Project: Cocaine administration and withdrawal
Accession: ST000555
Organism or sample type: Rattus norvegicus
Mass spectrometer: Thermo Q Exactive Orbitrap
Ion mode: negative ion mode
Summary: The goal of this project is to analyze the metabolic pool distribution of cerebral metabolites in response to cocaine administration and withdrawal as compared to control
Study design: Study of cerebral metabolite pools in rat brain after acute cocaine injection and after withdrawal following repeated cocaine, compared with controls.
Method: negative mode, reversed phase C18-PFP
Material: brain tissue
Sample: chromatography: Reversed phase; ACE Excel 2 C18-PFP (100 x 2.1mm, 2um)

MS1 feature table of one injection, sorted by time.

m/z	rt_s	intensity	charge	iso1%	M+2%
605.5	366	6.2e3	-	-	-
846.3	366	3.2e4	-	-	-
990.5	366	2.1e4	-	-	-
392.6	366	2.0e4	-	-	-
815.5	366	1.7e4	-	-	-
804.3	366	1.7e4	-	-	-
900.8	366	1.5e4	-	-	-
695.6	366	1.0e4	-	-	-
783.3	366	9.8e3	-	-	-
676.8	366	8.7e3	-	-	-
433.3	366	8.2e3	-	-	-
666.3	366	8.0e3	-	-	-
971.2	366	7.5e3	-	-	-
667.5	366	6.0e3	-	-	-
834.0	366	3.0e4	-	-	-
351.3	366	2.6e4	-	-	-
930.2	366	2.2e4	-	-	-
903.6	366	2.1e4	-	-	-
340.7	366	1.6e4	-	-	-
726.6	366	1.3e4	-	-	-
872.9	366	1.3e4	-	-	-
629.5	366	1.1e4	-	-	-
650.7	366	1.1e4	-	-	-
711.7	366	9.2e3	-	-	-
384.7	366	8.9e3	-	-	-
673.4	366	8.7e3	-	-	-
959.0	366	7.2e3	-	-	-
966.3	366	7.1e3	-	-	-
581.6	366	6.5e3	-	-	-
267.3	367	3.0e4	1	23	-
979.6	367	2.2e4	-	-	-
630.5	367	1.4e4	-	-	-
682.6	367	1.3e4	1	55	-
533.6	367	1.3e4	1	34	-
738.5	367	1.0e4	-	-	-
385.1	367	9.0e3	1	40	-
340.4	367	8.6e3	-	-	-
315.2	367	7.3e3	-	-	-
893.4	367	6.9e3	-	-	-
265.0	367	6.1e3	-	-	-
